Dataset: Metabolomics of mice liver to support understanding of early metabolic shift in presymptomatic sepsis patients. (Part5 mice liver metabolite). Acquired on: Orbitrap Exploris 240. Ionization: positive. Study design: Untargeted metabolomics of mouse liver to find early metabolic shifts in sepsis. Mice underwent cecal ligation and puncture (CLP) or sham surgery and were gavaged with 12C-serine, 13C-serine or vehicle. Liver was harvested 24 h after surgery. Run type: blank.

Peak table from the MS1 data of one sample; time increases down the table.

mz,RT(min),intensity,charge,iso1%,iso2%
365.303,10.12,6.4e4,-,-,-
197.117,10.12,6.1e4,-,-,-
360.363,10.13,1.7e5,-,-,-
199.133,10.13,6.7e4,-,-,-
135.102,10.13,6.5e4,-,-,-
350.327,10.13,6.0e4,-,-,-
477.803,10.13,6.0e4,-,-,-
239.200,10.14,7.3e4,-,-,-
637.468,10.14,7.3e4,-,-,-
526.431,10.14,7.0e4,-,-,-
89.964,10.14,6.3e4,-,-,-
513.824,10.14,6.1e4,-,-,-
653.407,10.15,6.6e4,-,-,-
250.214,10.16,1.6e5,-,-,-
455.288,10.16,6.8e4,-,-,-
181.987,10.16,6.1e4,-,-,-
73.969,10.16,5.8e4,-,-,-
760.463,10.17,8.2e4,-,-,-
848.516,10.17,7.8e4,-,-,-
193.970,10.17,6.4e4,-,-,-
246.178,10.17,6.3e4,-,-,-
313.274,10.18,4.4e5,1,23,-
321.240,10.18,1.2e5,-,-,-
84.044,10.18,6.8e4,-,-,-
434.852,10.18,6.6e4,-,-,-
157.084,10.18,5.6e4,-,-,-
257.248,10.18,5.5e4,-,-,-
177.112,10.19,5.9e4,-,-,-
548.452,10.21,7.7e4,-,-,-
267.231,10.21,6.2e4,-,-,-
542.426,10.22,8.7e4,-,-,-
488.158,10.22,6.8e4,-,-,-
197.154,10.22,6.4e4,-,-,-
87.084,10.23,2.3e5,-,-,-
303.289,10.23,1.3e5,-,-,-
387.322,10.23,1.1e5,-,-,-
187.096,10.23,6.3e4,-,-,-
320.316,10.24,1.7e5,-,-,-
498.400,10.24,8.9e4,-,-,-
609.881,10.24,7.6e4,-,-,-
230.183,10.24,6.1e4,-,-,-
184.133,10.25,6.3e4,-,-,-
246.863,10.26,8.2e4,-,-,-
631.895,10.26,7.7e4,-,-,-
397.272,10.26,7.2e4,-,-,-
564.359,10.26,6.4e4,-,-,-
144.983,10.26,6.4e4,-,-,-
326.147,10.26,6.1e4,-,-,-
385.154,10.27,4.2e5,-,-,-
311.295,10.27,1.4e5,-,-,-
394.214,10.27,1.3e5,-,-,-
454.374,10.27,9.7e4,-,-,-
619.528,10.27,6.8e4,-,-,-
471.796,10.27,6.4e4,-,-,-
481.817,10.27,6.0e4,-,-,-
244.227,10.27,5.6e4,-,-,-
527.403,10.28,2.1e5,-,-,-
410.348,10.28,1.0e5,-,-,-
322.295,10.28,9.5e4,-,-,-
281.210,10.28,9.4e4,-,-,-
366.322,10.28,8.5e4,-,-,-
135.080,10.28,8.3e4,-,-,-
109.065,10.28,7.6e4,-,-,-
253.142,10.28,6.9e4,-,-,-
136.990,10.28,6.5e4,-,-,-
678.480,10.28,6.5e4,-,-,-
365.303,10.28,6.2e4,-,-,-
193.159,10.28,6.2e4,-,-,-
532.711,10.28,6.1e4,-,-,-
593.442,10.28,5.8e4,-,-,-
308.280,10.28,5.5e4,-,-,-
305.269,10.29,1.5e5,-,-,-
352.246,10.29,9.6e4,-,-,-
187.133,10.29,8.8e4,-,-,-
153.127,10.29,8.2e4,-,-,-
193.122,10.29,7.6e4,-,-,-
380.337,10.29,7.3e4,-,-,-
142.123,10.29,6.8e4,-,-,-
113.096,10.29,6.8e4,-,-,-
283.263,10.30,3.6e5,1,26,-
782.569,10.30,1.4e5,-,-,-
331.889,10.30,8.4e4,-,-,-
287.269,10.30,7.8e4,-,-,-
265.253,10.30,7.7e4,-,-,-
225.185,10.30,7.2e4,-,-,-
185.154,10.30,6.3e4,-,-,-
98.079,10.30,6.1e4,-,-,-
93.070,10.30,6.0e4,-,-,-
527.905,10.32,1.1e5,-,-,-
345.257,10.32,9.4e4,-,-,-
244.191,10.32,8.6e4,-,-,-
154.123,10.32,8.1e4,-,-,-
278.247,10.32,8.0e4,-,-,-
103.050,10.32,6.8e4,-,-,-
70.073,10.32,6.8e4,-,-,-
144.102,10.32,6.6e4,-,-,-
197.117,10.32,6.3e4,-,-,-
385.638,10.32,6.1e4,-,-,-
361.222,10.32,6.0e4,-,-,-
806.567,10.33,1.1e5,-,-,-
323.916,10.33,8.4e4,-,-,-
469.296,10.33,7.4e4,-,-,-
608.385,10.33,7.2e4,-,-,-
102.055,10.33,6.5e4,-,-,-
148.097,10.33,5.5e4,-,-,-
445.288,10.33,5.4e4,-,-,-
399.271,10.34,8.8e4,-,-,-
716.437,10.34,6.6e4,-,-,-
143.107,10.34,6.5e4,-,-,-
177.956,10.34,4.9e4,-,-,-
758.222,10.35,8.8e4,-,-,-
213.160,10.35,6.6e4,-,-,-
67.054,10.35,6.4e4,-,-,-
414.270,10.35,6.2e4,-,-,-
354.270,10.36,1.0e5,-,-,-
518.812,10.36,8.9e4,-,-,-
624.236,10.36,6.6e4,-,-,-
528.768,10.36,6.5e4,-,-,-
142.086,10.37,7.1e4,-,-,-
546.400,10.37,6.1e4,-,-,-
237.185,10.37,5.5e4,-,-,-
143.070,10.38,6.4e4,-,-,-
313.178,10.39,7.6e4,-,-,-
422.311,10.39,7.4e4,-,-,-
269.137,10.39,6.2e4,-,-,-
150.112,10.39,5.7e4,-,-,-
463.342,10.40,1.1e5,-,-,-
347.126,10.40,6.5e4,-,-,-
129.091,10.40,5.1e4,-,-,-
154.123,10.40,5.0e4,-,-,-
434.853,10.41,8.5e4,-,-,-
499.816,10.41,6.6e4,-,-,-
268.227,10.41,6.2e4,-,-,-
321.240,10.43,7.2e4,-,-,-
573.358,10.43,6.1e4,-,-,-
230.890,10.43,5.4e4,-,-,-
364.342,10.44,4.0e5,1,23,-
471.236,10.44,3.7e5,-,-,-
444.299,10.44,3.0e5,-,-,-
487.211,10.44,1.8e5,-,-,-
347.316,10.44,1.3e5,-,-,-
441.330,10.44,1.2e5,-,-,-
318.264,10.44,7.9e4,-,-,-
199.133,10.44,7.0e4,-,-,-
469.329,10.44,6.7e4,-,-,-
87.077,10.45,2.9e5,-,-,-
449.254,10.45,2.3e5,-,-,-
420.319,10.45,9.5e4,-,-,-
197.117,10.45,6.3e4,-,-,-
394.352,10.45,5.5e4,-,-,-
244.227,10.45,5.4e4,-,-,-
619.528,10.46,6.4e4,-,-,-
820.599,10.47,1.3e5,-,-,-
397.304,10.47,8.5e4,-,-,-
131.070,10.47,7.4e4,-,-,-
287.149,10.47,7.0e4,-,-,-
511.328,10.47,6.7e4,-,-,-
193.159,10.47,5.6e4,-,-,-
369.384,10.47,5.5e4,-,-,-
776.573,10.48,1.3e5,-,-,-
631.393,10.48,6.5e4,-,-,-
225.185,10.48,6.5e4,-,-,-
472.781,10.48,6.0e4,-,-,-
89.964,10.48,5.1e4,-,-,-
579.362,10.49,8.3e4,-,-,-
163.075,10.49,8.0e4,-,-,-
521.829,10.49,7.3e4,-,-,-
440.869,10.49,7.0e4,-,-,-
88.039,10.49,6.1e4,-,-,-
228.232,10.50,3.8e5,-,-,-
505.390,10.50,1.5e5,2,52,-
415.211,10.50,7.5e4,-,-,-
614.484,10.50,6.0e4,-,-,-
291.195,10.51,6.7e4,-,-,-
88.022,10.51,6.1e4,-,-,-
139.075,10.51,5.9e4,-,-,-
653.407,10.51,5.6e4,-,-,-
688.521,10.52,3.5e5,1,44,-
314.269,10.52,1.5e5,-,-,-
491.309,10.52,8.1e4,-,-,-
733.551,10.52,7.6e4,-,-,-
399.347,10.52,7.1e4,-,-,-
632.277,10.52,6.3e4,-,-,-
503.822,10.53,3.8e5,-,-,-
507.793,10.53,2.3e5,-,-,-
350.947,10.53,8.7e4,-,-,-
331.889,10.53,8.2e4,-,-,-
99.080,10.53,7.6e4,-,-,-
103.075,10.53,6.7e4,-,-,-
503.799,10.53,6.6e4,-,-,-
70.073,10.53,5.9e4,-,-,-
308.279,10.53,4.7e4,-,-,-
144.983,10.55,7.1e4,-,-,-
369.384,10.55,6.5e4,-,-,-
285.279,10.55,6.0e4,-,-,-
213.185,10.56,8.6e4,-,-,-
532.711,10.56,6.9e4,-,-,-
281.211,10.56,5.8e4,-,-,-
279.232,10.57,1.6e5,-,-,-
385.638,10.57,6.8e4,-,-,-
